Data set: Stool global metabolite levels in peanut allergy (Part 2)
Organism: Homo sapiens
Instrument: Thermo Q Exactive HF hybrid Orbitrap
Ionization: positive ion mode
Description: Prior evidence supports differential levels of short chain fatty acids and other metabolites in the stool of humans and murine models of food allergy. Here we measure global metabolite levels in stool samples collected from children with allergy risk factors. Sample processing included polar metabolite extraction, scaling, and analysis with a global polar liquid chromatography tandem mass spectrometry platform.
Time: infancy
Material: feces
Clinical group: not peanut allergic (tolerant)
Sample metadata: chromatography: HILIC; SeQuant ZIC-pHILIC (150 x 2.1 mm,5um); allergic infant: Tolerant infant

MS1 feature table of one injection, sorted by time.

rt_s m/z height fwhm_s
1658 153.9582 1.5e5 46
1661 232.8419 3.1e5 19
1661 140.9178 1.5e5 12
1661 322.8565 1.3e5 25
1662 238.8756 1.7e5 22
1663 338.8314 4.6e5 18
1663 376.7862 1.5e5 19
1663 194.8773 1.2e5 21
1665 276.8313 4.0e5 18
1665 376.7891 1.4e5 18
1665 438.7863 1.1e5 20
1668 116.0712 1.2e5 11
1670 216.8681 3.4e5 30
1670 232.8424 2.5e5 14
1670 140.9180 1.6e5 10
1670 180.1596 1.1e5 14
1671 94.9134 1.2e5 20
1672 194.8775 1.2e5 14
1673 144.9278 3.2e5 6
1673 146.9808 1.2e5 9
1677 213.0986 1.3e5 33
1677 74.0721 1.0e5 35
1690 200.8944 1.2e5 23
1695 146.9808 1.4e5 101
1696 236.1841 3.3e5 58
1704 119.0401 2.0e5 23
1704 184.9204 1.5e5 22
1728 133.0976 1.3e5 38
1729 182.0241 1.1e5 59
1730 236.1841 3.7e5 88
1730 144.9279 2.2e5 9
1730 202.9220 1.9e5 18
1730 234.0775 1.2e5 49
1750 234.0776 1.1e5 24
1758 234.0770 1.2e5 35
1796 162.9296 1.4e5 82
